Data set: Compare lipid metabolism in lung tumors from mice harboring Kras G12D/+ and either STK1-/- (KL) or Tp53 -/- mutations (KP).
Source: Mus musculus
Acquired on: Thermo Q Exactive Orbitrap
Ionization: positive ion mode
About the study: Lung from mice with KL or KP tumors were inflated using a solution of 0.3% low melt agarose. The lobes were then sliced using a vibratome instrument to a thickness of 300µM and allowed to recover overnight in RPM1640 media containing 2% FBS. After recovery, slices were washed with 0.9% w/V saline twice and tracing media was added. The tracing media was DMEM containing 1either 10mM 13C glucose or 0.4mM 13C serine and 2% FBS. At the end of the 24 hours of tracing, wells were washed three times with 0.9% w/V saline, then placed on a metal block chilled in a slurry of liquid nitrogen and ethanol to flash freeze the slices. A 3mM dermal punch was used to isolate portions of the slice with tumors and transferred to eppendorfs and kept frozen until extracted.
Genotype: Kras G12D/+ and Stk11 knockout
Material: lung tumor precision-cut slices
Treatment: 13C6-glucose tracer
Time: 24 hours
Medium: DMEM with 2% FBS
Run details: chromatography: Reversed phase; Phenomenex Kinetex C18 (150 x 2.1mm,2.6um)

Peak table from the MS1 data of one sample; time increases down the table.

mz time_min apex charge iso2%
366.975 1.84 3.7e6 - -
540.205 1.84 2.5e6 1 -
378.069 1.84 1.7e6 1 -
670.943 1.84 7.6e5 - -
365.105 1.84 3.2e6 - -
317.993 1.84 1.0e6 - -
448.978 1.85 5.2e6 1 -
444.098 1.85 1.2e6 - -
284.105 1.85 1.0e6 1 -
530.982 1.86 3.5e6 - -
298.064 1.86 2.7e6 - -
448.143 1.86 7.6e5 - -
302.074 1.89 1.9e6 1 -
300.946 1.92 1.3e6 - -
284.993 1.97 1.1e6 - -
295.115 1.97 8.3e5 - -
613.005 1.97 8.0e5 - -
311.089 1.98 1.1e6 - -
390.994 1.98 9.5e5 - -
538.969 1.99 7.6e5 1 -
292.960 2.01 1.6e6 - -
531.002 2.01 1.3e6 - -
456.966 2.01 7.7e5 - -
448.999 2.02 8.2e5 - -
299.089 2.06 7.4e5 - -
269.135 2.52 7.8e5 - -
344.985 2.52 8.4e5 - -
268.131 2.57 4.0e6 - -
274.139 2.59 2.0e6 1 -
252.157 2.60 7.5e6 1 -
334.186 3.81 9.8e5 - -
264.158 3.82 1.2e6 1 -
288.154 3.93 4.3e6 1 -
303.239 3.94 8.2e5 - -
282.146 3.95 3.8e6 1 -
267.175 3.96 7.6e6 1 -
531.338 3.96 1.6e6 1 5
510.359 3.98 1.6e6 1 2
509.356 4.01 5.3e6 - -
268.226 4.04 8.4e5 1 -
286.238 4.04 7.4e5 - -
296.183 4.16 1.1e6 - -
336.202 4.30 1.1e6 - -
265.189 4.31 2.6e6 1 -
299.162 4.32 1.1e6 1 -
302.255 4.32 8.8e5 - -
375.214 4.37 1.1e6 1 -
317.211 4.37 1.0e6 1 -
335.222 4.37 9.7e5 1 -
318.191 4.37 1.3e6 - -
280.188 4.45 4.2e6 1 -
258.206 4.45 1.3e6 1 -
359.290 4.45 1.2e6 1 -
411.322 4.51 2.0e6 1 -
451.314 4.51 1.2e6 1 -
268.188 4.54 7.7e6 1 -
325.285 4.54 1.8e6 1 -
310.199 4.54 1.0e6 1 -
471.343 4.55 1.5e6 1 -
315.264 4.61 1.3e6 1 -
425.337 4.64 7.1e6 1 3
465.330 4.64 3.7e6 1 3
502.396 4.64 8.9e5 1 -
314.232 4.64 8.0e5 1 -
485.358 4.67 2.0e6 1 4
270.206 4.68 1.0e6 1 -
507.340 4.69 8.2e5 1 -
469.364 4.69 7.5e5 1 -
294.204 4.71 7.1e6 1 -
272.222 4.71 4.4e6 1 -
378.212 4.75 2.7e6 1 -
516.412 4.77 1.8e6 1 -
289.251 4.78 7.3e5 - -
271.227 4.80 1.7e6 1 -
298.178 4.80 1.4e6 1 7
297.253 4.80 8.5e5 1 -
362.217 4.82 2.2e6 1 -
339.300 4.84 1.2e6 1 -
452.249 4.89 2.4e6 1 4
343.259 4.89 1.4e6 1 -
286.201 4.89 1.1e6 1 -
441.332 4.90 1.2e6 1 -
463.314 4.90 1.1e6 1 -
530.427 4.92 2.4e6 1 4
673.384 4.92 1.0e6 1 35
250.178 4.93 2.5e6 1 -
287.244 4.94 7.3e5 - -
516.208 4.95 3.8e6 1 8
343.188 4.96 5.6e6 1 -
552.329 4.96 1.0e6 1 -
266.173 4.99 8.5e5 1 -
449.149 5.00 7.7e5 1 -
311.269 5.01 4.1e6 1 -
568.324 5.01 9.0e5 1 -
295.227 5.03 9.7e5 1 -
452.384 5.04 7.5e5 1 -
387.180 5.05 5.5e6 1 3
455.348 5.05 2.3e6 1 4
477.330 5.05 1.9e6 1 5
404.207 5.05 1.2e6 1 -
467.384 5.06 1.3e6 1 -
383.167 5.06 1.0e6 1 -
380.279 5.06 7.9e5 1 -
386.290 5.07 1.1e6 1 -
411.358 5.11 9.2e5 1 -
300.290 5.12 7.8e5 1 -
310.235 5.13 1.6e6 1 -
293.211 5.13 8.1e5 - -
364.284 5.16 1.0e6 1 -
469.363 5.19 2.8e6 1 4
491.345 5.19 2.4e6 1 4
481.400 5.20 1.6e6 1 -
521.392 5.20 7.5e5 1 -
347.267 5.21 2.5e6 1 -
263.200 5.21 2.2e6 1 -
384.333 5.21 1.7e6 1 -
382.295 5.22 2.7e6 1 -
313.237 5.22 1.5e6 1 -
423.358 5.22 1.2e6 1 -
327.008 5.24 1.9e6 1 92
400.306 5.26 6.1e6 1 3
258.206 5.26 4.0e6 1 -
422.288 5.26 3.2e6 1 -
280.188 5.26 1.9e6 1 -
425.373 5.26 1.7e6 1 -
465.366 5.26 9.1e5 1 -
256.227 5.27 1.4e6 1 -
302.305 5.31 8.1e5 1 -
425.337 5.32 7.4e5 1 -
437.374 5.37 1.7e6 1 4
509.393 5.37 7.3e5 1 -
626.187 5.39 1.7e6 1 6
631.142 5.39 1.1e6 1 7
406.293 5.41 1.4e6 1 -
271.227 5.41 9.5e5 1 -
285.242 5.41 8.6e5 - -
676.523 5.42 8.1e5 1 -
439.353 5.43 2.1e6 1 4
433.331 5.47 1.2e6 1 -
702.500 5.47 8.1e5 1 -
408.308 5.48 1.2e6 - -
534.319 5.49 7.4e5 - -
552.330 5.52 3.2e6 1 6
464.337 5.52 9.1e5 1 -
555.340 5.52 8.2e5 1 -
431.315 5.53 7.8e5 1 -
690.539 5.55 8.2e5 1 -
453.368 5.56 2.6e6 1 4
344.280 5.58 2.1e6 1 6
734.525 5.58 9.3e5 1 9
413.337 5.59 1.8e6 1 -
319.224 5.60 2.2e6 1 -
690.499 5.60 1.3e6 1 10
326.199 5.60 1.0e6 - -
387.192 5.61 5.0e6 1 -
381.251 5.61 1.1e6 1 -
277.216 5.61 8.4e5 1 -
402.343 5.62 9.8e5 1 -
295.227 5.63 1.1e6 1 -
646.473 5.64 1.5e6 1 7
685.583 5.65 1.4e6 1 11
311.126 5.66 1.6e6 1 6
376.305 5.66 1.0e6 1 -
297.242 5.67 1.8e6 1 -
289.179 5.67 9.5e5 1 -
332.279 5.67 2.7e6 1 -
602.447 5.67 1.7e6 1 7
337.235 5.67 7.9e5 1 -
594.160 5.68 3.0e6 1 7
270.315 5.68 2.4e6 1 -
411.358 5.68 1.2e6 1 -
271.274 5.71 2.4e6 - -
558.421 5.71 2.0e6 1 7
253.216 5.73 4.1e6 1 -
293.209 5.74 4.5e6 1 2
288.253 5.74 2.7e6 1 -
327.232 5.74 1.2e6 1 -
388.305 5.74 7.7e5 1 -
514.395 5.75 1.9e6 1 5
303.231 5.80 3.9e6 1 -
470.368 5.80 1.9e6 1 5
343.225 5.80 1.2e6 1 -
427.353 5.81 4.1e6 1 3
327.078 5.81 1.6e6 1 -
449.334 5.81 1.2e6 1 9
279.195 5.83 1.1e6 1 -
426.342 5.84 1.7e6 1 -
328.215 5.85 2.0e6 1 6
355.152 5.85 1.7e6 1 -
253.214 5.85 1.7e6 - -
323.266 5.86 2.0e6 1 -
334.310 5.87 8.1e5 1 -
352.320 5.88 3.6e6 1 2
528.410 5.88 7.7e5 - -
382.316 5.89 1.2e6 1 -
748.541 5.89 9.9e5 1 -
370.295 5.89 9.6e5 1 -
331.187 5.89 9.5e5 1 -
256.144 5.89 9.5e5 - -
386.326 5.90 4.9e6 - -
